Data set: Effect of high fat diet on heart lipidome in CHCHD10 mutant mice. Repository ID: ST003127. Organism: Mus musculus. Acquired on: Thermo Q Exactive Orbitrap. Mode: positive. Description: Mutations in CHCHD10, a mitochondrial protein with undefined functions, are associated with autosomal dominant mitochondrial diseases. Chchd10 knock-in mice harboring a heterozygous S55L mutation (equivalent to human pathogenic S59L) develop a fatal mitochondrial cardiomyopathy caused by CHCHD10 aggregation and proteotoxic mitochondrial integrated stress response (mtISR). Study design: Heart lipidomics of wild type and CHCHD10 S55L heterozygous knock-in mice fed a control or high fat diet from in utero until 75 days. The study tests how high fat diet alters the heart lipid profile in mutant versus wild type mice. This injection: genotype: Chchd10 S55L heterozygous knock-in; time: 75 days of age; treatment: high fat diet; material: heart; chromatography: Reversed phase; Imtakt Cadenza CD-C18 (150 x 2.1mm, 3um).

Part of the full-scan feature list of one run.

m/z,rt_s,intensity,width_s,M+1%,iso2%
357.249,111,1.2e7,7,17,2
348.070,111,9.2e6,5,10,-
258.110,112,1.2e7,5,9,-
357.213,112,1.0e7,6,18,2
296.066,113,1.5e7,6,9,7
348.930,118,7.6e6,6,4,24
307.043,119,5.4e7,8,11,6
291.069,119,1.0e7,7,13,-
263.146,120,2.5e7,8,9,-
269.087,120,7.9e6,9,12,-
400.157,120,6.0e6,8,16,-
360.274,168,7.2e6,10,21,3
386.289,193,8.2e6,11,22,4
376.259,198,1.8e8,8,23,3
477.379,198,1.3e8,11,29,5
393.285,198,9.8e7,10,22,3
463.363,198,3.7e7,11,27,4
436.316,198,2.2e7,10,27,5
421.316,198,1.1e7,8,25,3
449.348,198,6.1e6,8,24,-
415.210,207,1.0e7,10,27,5
388.305,220,8.5e6,13,25,3
370.295,234,6.3e6,10,22,3
430.274,239,7.0e6,9,32,5
414.321,245,7.8e6,14,25,-
440.337,266,7.4e6,12,28,-
361.273,267,6.0e6,8,24,3
372.310,282,1.7e7,9,23,3
416.336,298,1.8e7,13,26,4
568.339,302,1.3e8,8,33,7
590.320,302,7.7e6,7,34,8
398.326,304,1.6e7,8,26,3
448.341,312,1.4e7,8,35,5
544.339,315,2.3e8,8,31,6
526.292,315,5.4e7,8,30,6
566.321,315,1.5e7,8,33,-
582.294,315,8.9e6,7,31,8
548.274,316,6.7e6,8,32,5
442.352,317,4.3e7,14,28,4
424.341,321,2.4e7,7,27,4
494.323,321,6.2e6,13,27,5
1061.651,322,7.0e6,7,57,-
520.339,323,6.7e8,7,29,5
542.321,323,3.6e7,9,31,-
1039.670,323,2.9e7,6,59,20
558.294,323,1.7e7,9,29,8
570.354,325,3.1e7,7,35,6
502.292,327,3.3e7,7,28,5
468.368,331,9.6e6,12,29,-
282.278,332,7.4e6,7,22,2
542.321,335,3.6e7,7,27,-
478.292,335,2.6e7,7,24,4
1039.670,335,6.4e6,5,56,21
398.326,339,8.0e6,9,26,3
546.355,342,3.3e7,8,31,6
570.355,343,2.5e7,8,34,7
424.341,349,1.7e7,10,27,4
400.342,353,6.7e7,7,25,4
528.308,353,8.1e6,7,31,5
496.339,357,3.4e7,8,27,5
426.357,362,9.7e7,8,28,4
572.370,362,9.0e6,8,35,7
444.367,365,2.8e7,11,26,4
544.337,367,2.2e7,7,29,-
560.310,367,8.7e6,6,28,9
522.355,368,2.7e8,8,29,5
1039.667,369,7.3e6,7,56,19
1017.685,370,1.8e7,6,61,20
496.339,371,1.0e9,8,26,5
518.321,371,6.1e7,8,27,3
991.670,371,5.5e7,6,55,19
534.294,371,2.0e7,10,27,7
1013.652,371,1.8e7,7,61,24
470.383,374,3.0e7,12,32,6
452.373,374,2.4e7,8,31,6
1024.730,377,1.0e7,7,56,22
529.398,378,4.8e8,8,29,5
551.380,378,3.7e7,9,27,5
567.354,378,1.3e7,9,29,7
1057.789,378,1.2e7,6,61,19
528.392,379,3.1e7,8,-,-
548.370,379,1.7e7,8,33,19
1050.745,379,8.2e6,7,67,22
522.355,380,2.1e8,9,29,5
544.336,380,1.9e7,10,30,4
560.310,380,6.8e6,9,25,8
454.292,384,3.1e7,7,24,4
487.352,391,6.8e7,8,26,4
509.334,391,1.1e7,8,23,4
480.309,393,4.8e7,8,25,4
548.370,393,1.5e7,8,31,-
502.290,393,8.0e6,8,24,5
480.344,396,7.2e7,8,28,5
583.324,397,2.1e7,9,30,7
601.334,398,1.4e7,9,32,7
623.316,398,8.0e6,9,30,6
654.331,402,6.7e7,8,36,8
637.304,402,5.9e7,7,36,8
682.362,402,3.7e7,8,40,9
738.424,402,1.0e7,8,43,11
675.260,402,9.0e6,9,36,12
659.286,402,8.0e6,8,37,8
697.360,402,6.9e6,7,40,11
426.357,403,1.2e7,9,27,5
482.360,406,8.7e6,8,25,4
510.355,407,1.7e7,8,27,5
452.373,407,1.1e7,10,30,4
438.298,415,2.1e7,8,23,4
428.373,421,5.5e7,8,28,4
464.313,424,1.2e7,8,24,4
454.389,425,8.5e7,8,30,5
298.346,428,1.0e7,11,22,2
524.371,432,2.8e7,10,32,5
284.331,432,6.4e6,10,20,2
480.405,440,1.2e7,10,32,6
524.371,450,2.3e9,9,29,5
1047.733,450,2.2e8,8,58,20
1069.715,451,4.5e7,10,60,20
546.352,453,8.1e7,15,30,6
562.326,454,2.3e7,15,32,10
550.386,454,9.4e6,8,33,6
784.577,459,6.2e6,8,46,10
314.341,466,6.1e6,12,22,3
740.551,467,9.0e6,8,44,11
482.324,469,2.2e8,9,26,5
963.640,469,3.7e7,7,54,15
504.306,469,2.8e7,12,26,4
985.621,469,1.2e7,9,52,16
520.280,469,7.7e6,9,26,8
696.525,475,1.2e7,8,40,10
652.500,485,1.2e7,9,37,9
608.473,495,1.0e7,9,35,7
538.387,497,8.1e6,11,30,5
885.367,503,8.8e6,8,55,17
902.394,503,6.9e6,8,57,18
564.447,506,7.8e6,8,35,7
482.420,509,2.5e7,10,32,6
456.405,509,2.4e7,10,31,5
466.329,511,1.6e7,10,27,4
552.403,550,6.7e6,10,32,6
338.341,748,5.4e7,11,25,3
675.675,748,2.2e7,10,47,12
878.568,783,6.9e6,12,58,18
804.553,796,6.3e6,14,51,14
854.568,820,2.9e7,12,54,16
780.552,820,1.8e7,12,50,13
804.552,838,9.4e6,28,51,-
790.558,841,6.1e6,12,47,15
754.536,851,7.0e6,12,47,11
701.557,852,2.9e7,12,46,11
868.523,853,1.6e7,13,52,-
937.527,853,6.7e6,15,52,19
830.567,854,7.8e8,13,53,16
852.548,854,5.9e7,14,56,15
599.502,864,9.1e6,12,44,11
780.552,865,1.5e7,22,49,-
876.557,865,9.3e6,12,50,20
881.513,865,6.9e6,12,53,16
902.573,873,1.3e7,13,55,17
804.552,874,1.2e7,12,53,-
625.518,874,1.0e7,13,45,11
907.529,874,8.8e6,13,51,16
730.537,875,2.8e7,13,45,12
792.552,887,7.9e6,13,46,16
856.583,888,1.3e7,14,55,17
806.568,894,8.1e8,14,52,15
828.549,894,5.2e7,14,53,-
844.523,895,1.2e7,15,54,21
601.518,897,6.7e6,13,47,9
878.573,898,6.8e6,14,54,-
832.582,902,8.0e7,12,53,17
756.552,902,6.7e7,23,47,12
788.521,904,8.0e7,13,51,15
780.552,904,3.9e7,12,49,-
810.501,905,1.5e7,13,49,14
689.558,908,2.0e7,14,41,10
856.583,919,7.1e6,13,59,-
804.549,920,7.2e7,19,52,-
820.523,920,1.7e7,19,49,20
782.568,921,1.9e9,15,49,14
570.546,925,1.6e7,13,42,10
847.602,925,9.4e6,13,48,14
768.554,929,7.0e6,13,46,-
575.503,932,2.3e7,12,40,9
764.543,933,1.4e7,10,48,14
769.498,933,8.4e6,12,41,13
719.569,934,8.1e6,13,46,9
531.407,935,1.3e7,20,32,5
1181.751,943,6.1e6,13,63,25
764.521,946,4.5e7,12,49,14
786.502,946,8.3e6,12,49,-
755.555,947,2.7e7,14,-,-
858.599,947,1.6e7,12,54,17
756.554,950,5.2e7,15,-,-
854.565,953,1.1e7,9,54,17
790.537,953,7.1e6,12,51,12
744.553,955,1.8e7,13,48,12
844.524,958,1.4e7,22,48,21
828.549,959,5.7e7,21,55,19
806.568,962,3.2e9,14,51,17
570.547,965,3.2e7,12,44,9
759.587,965,1.8e7,12,39,9
806.632,965,1.2e7,16,-,-
742.561,965,8.2e6,10,43,-
770.568,969,1.4e7,17,47,-
832.583,971,3.3e8,15,53,15
928.590,971,1.6e7,12,55,20
651.534,971,1.0e7,12,50,12
740.521,972,7.8e7,12,45,12
854.565,974,1.2e7,14,54,-
762.503,974,8.4e6,13,42,-
772.526,977,3.4e7,12,51,13
706.537,983,8.6e7,13,45,11
725.555,983,5.1e7,9,43,10
703.574,987,1.0e9,12,44,11
858.599,987,2.8e7,12,53,16
858.525,990,1.8e7,9,53,18
836.542,991,3.2e8,12,52,15
651.534,991,7.4e6,13,43,14
738.646,992,2.5e8,11,46,12
732.553,993,1.1e8,24,44,12
737.640,994,1.1e7,13,-,-
804.550,995,2.6e7,8,47,-
782.509,995,1.5e7,16,-,-
782.569,998,3.6e9,13,49,14
782.471,1001,7.5e6,13,49,-
904.590,1003,5.3e8,13,52,17
627.534,1003,4.9e8,13,48,11
729.590,1003,1.6e8,13,46,13
887.563,1004,2.4e8,13,54,17
808.584,1006,1.4e9,13,52,14
909.545,1007,1.3e7,16,55,15
764.522,1008,7.5e8,9,48,13
930.605,1008,1.3e7,11,56,-
623.503,1008,1.1e7,9,48,12
653.550,1008,8.3e6,10,49,19
834.599,1010,6.7e7,15,52,17
748.527,1011,1.1e7,11,-,-
649.518,1012,7.0e6,10,55,-
790.537,1014,5.7e8,10,50,14
790.573,1017,5.0e8,13,52,14
780.551,1018,2.0e7,17,51,-
758.569,1019,5.4e9,13,47,12
603.534,1023,7.5e7,13,43,10
880.590,1023,6.2e7,11,47,17
577.519,1024,1.1e8,13,38,9
812.542,1024,9.1e7,13,46,15
766.558,1024,5.2e7,13,46,12
863.563,1024,3.1e7,11,54,17
749.533,1024,2.2e7,13,49,-
816.588,1025,4.6e7,13,56,-
820.583,1025,3.7e7,13,48,16
784.584,1026,2.9e9,14,49,14
838.557,1027,2.9e7,13,52,18
784.524,1029,1.5e7,11,57,-
816.553,1029,1.1e7,10,48,15
784.644,1030,8.0e6,17,-,-
705.590,1035,9.1e7,10,44,10
796.581,1035,7.5e6,11,53,13
834.599,1038,7.2e7,23,-,-
762.504,1038,8.9e6,9,43,-
792.589,1039,4.0e8,10,52,14
810.597,1039,3.7e8,15,44,12
740.522,1039,3.0e8,10,46,12
788.544,1040,6.6e7,14,47,-
860.616,1040,6.4e6,23,-,-
808.584,1043,7.7e8,13,53,-
818.604,1043,8.1e7,11,52,14
720.553,1043,2.1e7,10,43,11
625.519,1043,1.1e7,10,39,-
766.538,1045,6.5e8,10,48,12
930.605,1046,7.8e6,9,49,21
753.613,1047,4.0e8,10,45,12
717.590,1048,4.8e7,11,47,12
835.603,1048,3.9e7,23,-,-
752.606,1048,2.6e7,11,-,-
906.605,1049,8.7e7,10,56,17
629.550,1049,8.6e7,10,48,13
889.579,1049,4.4e7,10,55,18
792.554,1049,2.5e7,15,48,14
766.573,1050,6.3e8,11,49,13
746.569,1052,3.5e7,13,44,-
793.592,1056,1.9e8,10,-,-
796.583,1056,1.7e8,9,49,14
822.599,1057,2.1e7,11,48,17
716.522,1058,3.1e8,10,43,10
575.503,1058,9.1e6,10,37,-
692.559,1058,7.0e6,11,48,-
770.509,1060,1.3e7,14,56,-
743.605,1061,1.2e7,11,46,10
748.527,1062,1.2e9,11,48,13
607.508,1063,8.0e6,11,46,13
742.538,1064,4.4e8,11,46,12
838.558,1064,5.7e7,13,50,16
778.536,1064,2.8e7,10,47,17
601.519,1065,9.8e6,10,38,-
774.542,1068,5.5e8,10,50,14
814.558,1068,2.4e7,13,50,14
768.589,1070,2.1e8,9,51,13
796.526,1070,8.9e6,9,53,15
742.573,1071,2.3e8,9,48,12
794.604,1071,2.2e8,9,50,14
804.588,1071,8.8e6,9,52,20
772.584,1072,3.2e8,9,47,11
798.600,1072,2.3e7,11,56,18
820.621,1073,1.6e7,13,49,-
810.600,1074,3.0e8,14,50,14
932.622,1077,2.4e7,10,60,20
655.565,1077,2.0e7,10,42,14
860.615,1077,1.6e7,14,62,-
834.600,1078,4.8e9,13,54,16
915.596,1078,9.8e6,10,50,21
766.537,1080,1.4e8,13,48,-
629.549,1080,2.9e7,11,48,12
856.581,1080,2.6e7,16,-,-
906.605,1080,2.5e7,11,55,20
889.580,1080,1.3e7,11,53,17
924.598,1080,7.2e6,11,66,-
777.561,1083,1.9e7,11,28,-
536.165,1083,8.0e6,10,56,28
711.566,1084,8.7e7,10,41,9
857.584,1084,1.4e7,17,33,-
550.628,1084,6.8e6,10,44,5
792.553,1085,1.2e8,10,52,14
768.550,1087,2.9e7,21,49,11
792.589,1088,1.5e8,9,51,-
744.589,1088,9.3e7,9,47,12
746.509,1089,9.3e6,8,48,-
770.604,1091,3.8e7,9,46,9
724.527,1092,3.7e8,10,46,12
754.537,1092,2.7e7,10,49,-
756.550,1092,1.5e7,9,40,-
818.604,1092,1.0e7,17,62,-
734.569,1093,1.6e9,9,45,12
840.573,1093,4.2e7,10,54,14
822.599,1093,1.3e7,9,51,18
772.525,1093,8.2e6,9,52,-
750.542,1095,3.6e8,9,48,13
798.599,1095,1.8e7,10,49,16
782.566,1096,1.9e7,10,46,-
865.578,1097,6.6e6,10,46,-
760.584,1099,3.3e9,10,46,13
731.605,1099,4.0e8,10,48,13
513.537,1099,7.1e7,10,31,6
531.547,1099,4.1e7,9,35,9
605.550,1100,1.2e7,10,61,9
882.606,1100,7.7e6,13,59,-
833.584,1101,1.0e7,13,-,-
810.600,1104,6.1e9,13,52,15
832.580,1104,2.1e7,10,-,-
794.603,1108,2.4e7,26,56,-
730.538,1108,1.6e7,9,55,-
836.614,1109,6.7e8,10,55,16
768.553,1110,2.2e7,11,44,14
818.568,1110,1.1e7,10,50,25
815.537,1110,8.1e6,10,-,-
757.621,1111,1.8e8,8,46,13
700.527,1111,5.5e7,9,41,11
792.553,1112,2.5e9,9,51,14
752.558,1112,3.9e7,10,52,15
651.535,1112,3.3e7,9,49,14
762.543,1112,1.7e7,10,47,16
783.638,1112,7.2e6,9,76,-
814.534,1114,1.5e7,10,-,-
778.573,1114,1.2e7,9,44,-
726.543,1115,3.0e7,8,40,11
790.558,1116,1.7e7,13,52,-
818.605,1118,1.7e7,14,54,-
786.600,1120,1.0e10,15,49,14
605.549,1122,7.2e6,13,51,-
786.502,1123,2.1e7,14,-,-
786.718,1124,1.2e7,13,41,-
848.617,1127,1.2e7,13,57,-
750.542,1128,1.3e8,10,48,16
808.580,1128,3.2e7,15,52,-
728.556,1128,6.1e6,7,40,-
776.558,1131,3.5e7,9,49,-
762.592,1132,1.0e7,17,16,-
824.615,1132,8.4e6,10,56,-
862.630,1133,8.3e7,9,58,20
718.537,1133,7.7e7,10,46,12
732.608,1133,6.3e6,14,-,-
796.619,1135,6.2e7,10,47,16
820.620,1135,3.5e7,11,54,-
869.672,1135,6.9e6,13,62,-
768.553,1136,3.1e9,10,48,13
836.615,1136,9.6e8,11,54,16
627.534,1136,5.6e7,10,50,12
733.621,1136,2.5e7,11,48,12
790.532,1136,1.7e7,16,55,-
794.568,1139,1.8e8,11,49,15
748.584,1139,1.3e7,13,43,21
718.574,1141,3.6e7,11,47,-
812.615,1142,2.2e9,13,52,15
772.586,1142,8.2e6,11,61,-
744.588,1144,1.8e8,10,45,-
774.600,1144,1.5e8,10,48,12
794.605,1146,5.8e7,9,49,-
824.615,1147,8.8e7,9,55,16
745.621,1147,6.6e7,9,41,14
